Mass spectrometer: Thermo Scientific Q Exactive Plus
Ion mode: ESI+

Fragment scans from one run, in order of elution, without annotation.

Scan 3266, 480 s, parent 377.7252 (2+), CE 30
Vs, > 50 %	89.0598, 103.0389, 120.0808
S, 15–50 %	59.0497, 68.0473, 72.0814, 73.0289, 87.0442, 97.4234, 133.0856, 177.1120, 219.1495, 247.1448
M, 4–15 %	68.9770, 70.0656, 71.0498, 80.0547, 81.0702, 86.0969, 90.0632, 99.3699, 102.0676, 103.0754, 131.0703, 135.0812, 147.0656, 180.1016, 191.0933, 199.1255, 209.8789, 221.1379, 335.3934, 446.6727, 550.0609, 581.2142, 712.0344

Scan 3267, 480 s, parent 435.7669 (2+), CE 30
Vs, > 50 %	87.0442, 89.0598
S, 15–50 %	133.0859, 177.1124
M, 4–15 %	68.6636, 70.0657, 73.0288, 84.0810, 95.0491, 97.4262, 102.0679, 103.0389, 113.0597, 131.0702, 175.0968, 180.1022, 199.1251, 221.1390
W, ≤ 4 %	73.0652, 80.0546, 86.0964, 103.0754, 117.0912, 130.0867, 149.0235

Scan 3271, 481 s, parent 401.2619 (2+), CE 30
Vs, > 50 %	89.0598, 133.0859
S, 15–50 %	73.0289, 177.1122, 384.2354
M, 4–15 %	58.0419, 80.0547, 87.0442, 102.0675, 103.0389, 124.0807, 155.0989, 199.1254, 221.1385, 243.1514, 265.1646, 384.7375, 392.7487
W, ≤ 4 %	73.0652, 90.0629, 134.0892, 393.2523

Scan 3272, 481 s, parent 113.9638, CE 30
Vs, > 50 %	68.2645, 97.4216, 97.4275
S, 15–50 %	53.5235, 86.2884, 92.9506, 98.1557

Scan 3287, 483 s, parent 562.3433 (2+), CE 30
Vs, > 50 %	87.0442
S, 15–50 %	89.0598, 133.0860, 545.3172, 562.3464
M, 4–15 %	103.0390, 177.1121
W, ≤ 4 %	131.0705, 219.1232

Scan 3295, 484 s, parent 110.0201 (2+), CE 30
Vs, > 50 %	67.7576, 97.4233
M, 4–15 %	62.8300, 66.2556, 71.3402, 83.2573, 115.3461, 143.3702, 161.1267

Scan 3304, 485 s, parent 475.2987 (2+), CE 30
Vs, > 50 %	87.0442, 89.0598, 133.0859
M, 4–15 %	68.9358, 73.0288, 80.0548, 86.0602, 90.0632, 102.0675, 103.0389, 113.0597, 117.0911, 131.0700, 155.0996, 171.0763, 177.1118, 180.1018, 199.1257, 228.6437, 250.6582, 251.6645, 307.1305, 457.7825, 458.2888
W, ≤ 4 %	69.0342, 70.0656, 84.0809, 86.0967, 88.0474, 97.4243, 130.0865, 207.6379, 272.6696, 448.7783, 459.2805

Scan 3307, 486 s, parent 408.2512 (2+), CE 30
Vs, > 50 %	89.0597, 103.0389, 133.0858
S, 15–50 %	73.0289, 87.0442, 177.1121, 221.1385, 391.2251
M, 4–15 %	59.0497, 80.0547, 90.0631, 102.0675, 103.0753, 124.0808, 131.0700, 147.0651, 155.0989, 199.1252, 229.6519, 243.1516, 251.6647, 265.1644, 391.7264, 399.7380, 400.2401
W, ≤ 4 %	58.0419, 73.0652, 134.0890, 146.0939, 175.0966, 191.0913, 207.6383, 235.1176, 236.6416

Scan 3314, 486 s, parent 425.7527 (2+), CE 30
Vs, > 50 %	89.0598, 180.1019
S, 15–50 %	133.0859, 177.1124, 305.1859, 417.2402, 613.3402, 657.3669, 701.3905
M, 4–15 %	69.1096, 73.0290, 84.0809, 87.0442, 90.0632, 126.0914, 131.0697, 134.0894, 144.0773, 166.0894, 188.1025, 210.1157, 232.1294, 254.1423, 276.1549, 283.1750, 408.2538, 417.7430, 525.2875, 569.3138, 614.3458, 658.3684, 702.3944
W, ≤ 4 %	67.0160, 97.4236, 99.5597, 772.4921

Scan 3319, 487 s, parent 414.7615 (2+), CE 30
Vs, > 50 %	89.0598, 133.0859
S, 15–50 %	177.1122, 221.1386
M, 4–15 %	73.0289, 80.0548, 87.0442, 102.0676, 103.0390, 124.0807, 155.0992, 199.1253, 243.1517, 406.2487
W, ≤ 4 %	58.0419, 73.0653, 90.0631, 131.0703, 406.7517

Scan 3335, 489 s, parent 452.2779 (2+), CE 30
Vs, > 50 %	87.0442, 89.0598, 103.0390, 133.0859
S, 15–50 %	177.1122
M, 4–15 %	70.0657, 73.0290, 80.0548, 102.0676, 103.0754, 117.0911, 124.0808, 129.0553, 131.0703, 134.0895, 147.0652, 150.0913, 180.1018, 207.6381, 221.1385, 235.1176, 243.1517, 265.1642, 283.1758, 384.2331, 404.2335, 413.2406, 426.2461, 434.7596, 435.2522, 435.7599, 443.7646
W, ≤ 4 %	109.0572, 130.0866, 273.6765, 412.7504

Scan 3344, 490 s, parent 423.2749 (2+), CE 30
Vs, > 50 %	89.0598, 133.0859
S, 15–50 %	87.0442, 177.1123, 406.2487
M, 4–15 %	73.0289, 80.0548, 90.0631, 102.0676, 103.0391, 124.0806, 134.0892, 155.0993, 199.1252, 221.1385, 243.1515, 406.7504, 414.7622, 415.2626
W, ≤ 4 %	73.0652, 131.0702, 229.6520, 265.1644

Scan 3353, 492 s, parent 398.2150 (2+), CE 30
Vs, > 50 %	87.0443, 89.0599, 103.0390
S, 15–50 %	59.0498, 73.0290, 103.0754, 133.0861, 177.1120
M, 4–15 %	56.5681, 56.8368, 70.0656, 80.0548, 102.0675, 107.6176, 109.0573, 113.0596, 118.1674, 126.0915, 129.0548, 131.0703, 147.0653, 153.0842, 163.6293, 170.1543, 175.0972, 184.1028, 186.7794, 191.0916, 199.1248, 206.1150, 219.1223, 262.0337, 282.1021, 614.6515, 771.9477

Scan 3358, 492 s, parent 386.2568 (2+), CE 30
Vs, > 50 %	89.0598, 133.0859
S, 15–50 %	73.0289, 80.0547, 102.0675, 177.1122, 193.0495, 243.1516, 261.1353, 340.2093, 369.2307
M, 4–15 %	58.0422, 59.0499, 67.9905, 67.9946, 70.0655, 87.0442, 90.0633, 97.4255, 107.0706, 116.0710, 124.0809, 146.0939, 155.0993, 199.1248, 199.6267, 217.0977, 221.1388, 243.6532, 340.7119, 369.7341, 377.7442, 772.3052
W, ≤ 4 %	73.0655, 103.0753, 265.1651

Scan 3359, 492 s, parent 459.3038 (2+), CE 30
Vs, > 50 %	89.0598, 133.0858
S, 15–50 %	87.0442, 103.0389, 177.1122, 180.1018, 303.1705, 872.5439
M, 4–15 %	73.0290, 124.0756, 131.0708, 157.0609, 175.0963, 221.1384, 334.0918, 450.7901, 855.5117, 873.5408
W, ≤ 4 %	86.0967, 90.0632, 101.0593, 102.0677, 130.0865, 304.1740, 451.2929, 856.5247

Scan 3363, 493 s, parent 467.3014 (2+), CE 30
Vs, > 50 %	89.0598, 133.0859
S, 15–50 %	73.0289, 87.0442, 156.0769, 177.1124, 428.2618
M, 4–15 %	68.2046, 80.0548, 97.4240, 102.0676, 103.0390, 110.0716, 124.0809, 180.1019, 199.1259, 221.1387, 229.6520, 243.1525, 428.7653, 436.7758, 437.2765, 450.2773, 459.2894, 467.2950
W, ≤ 4 %	73.0654, 131.0704, 134.0905, 146.0939, 265.1660, 458.7893, 772.4304

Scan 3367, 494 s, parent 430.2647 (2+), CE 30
Vs, > 50 %	89.0598, 103.0390, 133.0859
S, 15–50 %	73.0289, 87.0442, 177.1122, 221.1387, 421.7515
M, 4–15 %	73.0653, 80.0548, 90.0631, 102.0676, 103.0754, 124.0807, 131.0703, 147.0653, 155.0991, 199.1255, 229.6518, 235.1178, 243.1518, 251.6651, 265.1649, 413.2385, 413.7399, 422.2532
W, ≤ 4 %	134.0893, 146.0938, 175.0966, 191.0918, 207.6386, 236.6416

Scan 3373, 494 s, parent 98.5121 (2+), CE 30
Vs, > 50 %	79.0546, 81.0702
S, 15–50 %	67.9189, 87.0043, 113.9640
M, 4–15 %	51.2826, 53.0392, 55.0550, 55.6577, 57.9356, 67.9150, 70.0659, 72.9380, 88.0044, 90.9480, 97.0099, 108.7438, 115.2503, 128.9691, 131.9745, 135.7690, 159.8119, 192.0263

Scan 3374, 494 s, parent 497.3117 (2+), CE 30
Vs, > 50 %	87.0442, 89.0598
S, 15–50 %	133.0859, 479.7956
M, 4–15 %	70.0658, 73.0288, 73.0654, 80.0548, 88.0476, 97.4270, 102.0674, 113.0599, 117.0912, 131.0705, 177.1123, 180.1022, 221.1391, 228.6441, 229.6524, 250.6568, 272.6702, 480.2960
W, ≤ 4 %	97.4204, 103.0392, 146.0939, 175.0966, 194.0847, 199.1251, 206.6315, 207.6387, 219.1231, 251.6626, 305.1845, 471.2903, 497.3113

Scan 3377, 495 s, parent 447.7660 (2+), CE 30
Vs, > 50 %	89.0598, 133.0860
S, 15–50 %	177.1126, 439.2534, 613.3409, 657.3679, 701.3925
M, 4–15 %	73.0290, 87.0442, 90.0632, 134.0896, 144.0774, 149.0237, 166.0900, 180.1017, 188.1034, 210.1159, 232.1297, 254.1422, 430.2689, 439.7543, 569.3135, 658.3688, 702.3995, 745.4221, 746.4264
W, ≤ 4 %	70.0658, 91.0640, 99.5600, 130.0863, 221.1371, 283.1763, 789.4401

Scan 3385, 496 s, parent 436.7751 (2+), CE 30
Vs, > 50 %	89.0599, 133.0860
S, 15–50 %	87.0442, 177.1123, 221.1387
M, 4–15 %	73.0289, 80.0548, 102.0676, 103.0390, 124.0807, 155.0992, 199.1254, 243.1517, 428.2622
W, ≤ 4 %	73.0653, 90.0631, 131.0703, 428.7645

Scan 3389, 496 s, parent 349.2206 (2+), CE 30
Vs, > 50 %	73.0289, 89.0598
S, 15–50 %	133.0858, 177.1124, 318.1965
M, 4–15 %	70.6040, 74.7555, 80.0548, 80.5319, 81.0703, 87.0444, 94.5750, 99.9782, 142.0927, 152.2803, 155.0992, 168.6217, 176.6521, 192.4729, 193.7195, 199.1246, 221.1390, 296.1018, 313.4128, 318.6972, 326.6151, 399.3031, 583.6942
W, ≤ 4 %	70.0662, 73.7537, 175.5188

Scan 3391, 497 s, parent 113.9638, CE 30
Vs, > 50 %	68.1333, 68.1373, 97.4263
S, 15–50 %	56.9631, 62.8229, 82.9228, 101.0545, 102.5384

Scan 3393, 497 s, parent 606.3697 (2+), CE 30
Vs, > 50 %	87.0442, 89.0598
S, 15–50 %	133.0860, 589.3448, 606.3724
M, 4–15 %	97.4219, 97.4283, 103.0391, 111.0440, 131.0702, 175.0601, 177.1123, 180.1020, 195.1225, 219.1237, 230.4704, 261.1870, 343.1656, 589.8453, 597.8655, 899.3544
W, ≤ 4 %	88.0483, 90.1711, 114.7779, 1138.0801

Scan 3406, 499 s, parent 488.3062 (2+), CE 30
Vs, > 50 %	73.0289, 87.0442, 89.0599, 101.0598
S, 15–50 %	133.0860, 471.2822
M, 4–15 %	67.9787, 97.4223, 103.0391, 117.0550, 131.0703, 177.1119, 205.1074, 413.2384, 415.2554, 443.2505
W, ≤ 4 %	80.0545, 117.0911, 472.2845, 772.4913

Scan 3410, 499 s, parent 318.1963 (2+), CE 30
Vs, > 50 %	89.0598, 133.0858
S, 15–50 %	73.0289, 80.0547, 177.1122
M, 4–15 %	58.0419, 68.0560, 87.0443, 102.0675, 124.0809, 155.0994, 164.1044, 221.1389
W, ≤ 4 %	84.0810, 102.0914, 199.1250

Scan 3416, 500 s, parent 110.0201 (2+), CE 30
Vs, > 50 %	68.1899, 97.4245
S, 15–50 %	50.0201, 64.3217, 65.5247, 68.1860, 70.7268, 103.0432, 107.7473, 146.3103

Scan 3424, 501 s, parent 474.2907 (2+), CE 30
Vs, > 50 %	87.0442, 89.0598, 103.0390, 133.0859
S, 15–50 %	177.1121, 229.1553
M, 4–15 %	70.0656, 73.0289, 80.0547, 88.0759, 102.0675, 103.0754, 109.0572, 129.0549, 131.0701, 147.0656, 155.0993, 175.0969, 191.0914, 199.1252, 207.6381, 221.1386, 229.6512, 235.1187, 243.1519, 251.6644, 258.6541, 265.1646, 448.2597, 448.7613, 456.7740, 457.2702, 465.7762
W, ≤ 4 %	73.0654, 443.7644, 466.2825

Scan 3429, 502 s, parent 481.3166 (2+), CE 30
Vs, > 50 %	89.0598
S, 15–50 %	87.0442, 103.0390, 133.0859, 177.1125, 916.5683
M, 4–15 %	68.7986, 73.0288, 80.0549, 90.0631, 131.0702, 221.1387, 472.8043, 899.5424, 900.5441, 917.5624
W, ≤ 4 %	102.0674, 117.0914, 134.0896, 463.7635

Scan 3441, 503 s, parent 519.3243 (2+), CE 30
Vs, > 50 %	87.0442, 89.0598, 133.0859
S, 15–50 %	177.1123, 501.8054
M, 4–15 %	73.0288, 73.0653, 102.0675, 113.0600, 131.0702, 175.0964, 180.1017, 221.1386, 228.6441, 229.6522, 250.6577, 251.6643, 272.6700, 299.0618, 492.8012, 502.3134
W, ≤ 4 %	88.0476, 90.0633, 97.4226, 103.0387, 117.0912, 134.0894, 199.1260, 206.6302, 219.1226, 243.1517, 273.6766, 283.1731, 294.6819, 327.2013, 772.3772

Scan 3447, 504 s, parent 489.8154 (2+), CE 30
Vs, > 50 %	89.0598, 133.0858
S, 15–50 %	73.0289, 87.0442, 177.1122
M, 4–15 %	74.0322, 80.0547, 90.0630, 102.0675, 124.0806, 134.0892, 199.1252, 221.1387, 229.6523, 243.1512, 450.2772, 458.7899, 472.2887, 472.7893, 480.8018, 481.3037
W, ≤ 4 %	73.0652, 155.0990, 444.2500, 450.7795, 459.2883

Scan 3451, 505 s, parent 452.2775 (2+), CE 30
Vs, > 50 %	89.0599, 103.0390, 133.0860
S, 15–50 %	73.0289, 87.0442, 177.1124
M, 4–15 %	73.0652, 80.0548, 90.0631, 102.0676, 103.0754, 124.0809, 131.0704, 147.0654, 199.1263, 207.6390, 221.1390, 229.6517, 243.1524, 251.6638, 435.2514, 443.7650, 444.2665
W, ≤ 4 %	104.0423, 134.0895, 146.0939, 155.0991, 191.0917, 235.1176, 265.1651, 283.1757

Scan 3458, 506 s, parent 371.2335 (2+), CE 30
Vs, > 50 %	73.0289, 89.0599, 340.2098
S, 15–50 %	91.0575, 133.0861, 177.1126, 340.7113
M, 4–15 %	68.0002, 80.0547, 87.0442, 97.4249, 101.0598, 102.0683, 129.0544, 147.0654, 155.0993, 199.1258, 205.1076, 221.1387, 243.1515, 285.0082, 348.7238, 355.0709, 503.3047
W, ≤ 4 %	67.9962, 73.0653, 111.0443, 131.0701, 134.0891, 356.0709

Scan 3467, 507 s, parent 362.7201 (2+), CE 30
Vs, > 50 %	73.0289, 89.0598
S, 15–50 %	133.0860, 177.1122
M, 4–15 %	80.0548, 81.0702, 87.0443, 102.0678, 124.0807, 155.0994, 199.1258, 221.1387, 309.2075, 340.2101
W, ≤ 4 %	90.0632, 117.0547, 137.0958, 173.1173, 205.1071, 221.6402, 243.1510, 283.1754, 459.2812

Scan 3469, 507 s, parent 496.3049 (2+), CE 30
Vs, > 50 %	89.0599, 103.0390, 133.0860
S, 15–50 %	87.0443, 177.1124, 479.2692
M, 4–15 %	73.0289, 73.0655, 80.0548, 102.0676, 103.0754, 109.0574, 131.0707, 147.0652, 175.0971, 191.0916, 199.1253, 221.1380, 229.6521, 235.1174, 243.1515, 251.6646, 265.1636, 425.2334, 443.2415, 457.2625, 461.2568, 470.2725, 470.7740, 478.7869, 487.7898, 488.2907, 496.3009
W, ≤ 4 %	69.6420, 134.0891, 479.7913

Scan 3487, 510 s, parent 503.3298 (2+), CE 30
Vs, > 50 %	89.0599, 133.0860
S, 15–50 %	87.0442, 103.0392, 177.1122, 960.5941
M, 4–15 %	73.0289, 131.0702, 221.1389, 472.2872, 494.8199, 495.3186, 503.3287, 943.5712, 961.5916
W, ≤ 4 %	69.7787, 73.0654, 80.0547, 90.0632, 101.0598, 107.0702, 117.0915, 175.0968, 243.1517, 485.7781

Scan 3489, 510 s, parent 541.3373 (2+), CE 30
Vs, > 50 %	87.0442, 89.0599
S, 15–50 %	133.0859
M, 4–15 %	80.0549, 97.4241, 102.0678, 113.0602, 117.0910, 124.0808, 131.0705, 177.1124, 219.1229, 221.1389, 228.6444, 229.6524, 243.1520, 250.6584, 251.6642, 272.6704, 514.8166, 523.8209, 524.3226
W, ≤ 4 %	88.0478, 103.0388, 157.0857, 175.0969, 283.1738

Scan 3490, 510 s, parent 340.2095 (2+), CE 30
Vs, > 50 %	89.0598, 133.0860
S, 15–50 %	73.0289, 80.0548, 177.1121
M, 4–15 %	58.0420, 87.0442, 102.0676, 124.0807, 146.0936, 155.0990, 199.1257
W, ≤ 4 %	73.0654, 107.0702, 221.1385

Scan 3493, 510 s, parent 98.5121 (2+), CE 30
Vs, > 50 %	79.0546, 81.0702
S, 15–50 %	87.0042
M, 4–15 %	51.2637, 53.0393, 55.0548, 57.0341, 57.9353, 58.0657, 62.5714, 68.3288, 70.0656, 71.0498, 72.9374, 90.9475, 98.5119, 107.4104, 113.9638, 116.9950, 131.9740, 140.1521

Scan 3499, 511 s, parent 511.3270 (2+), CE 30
Vs, > 50 %	89.0598, 133.0859
S, 15–50 %	87.0442, 177.1122, 480.8013
M, 4–15 %	73.0289, 80.0548, 102.0675, 124.0806, 155.0994, 199.1251, 207.6384, 221.1387, 229.6523, 243.1520, 251.6651, 265.1645, 283.1755, 472.2881, 472.7900, 481.3011, 494.3018, 502.8141
W, ≤ 4 %	90.0632, 103.0391, 131.0703, 134.0892
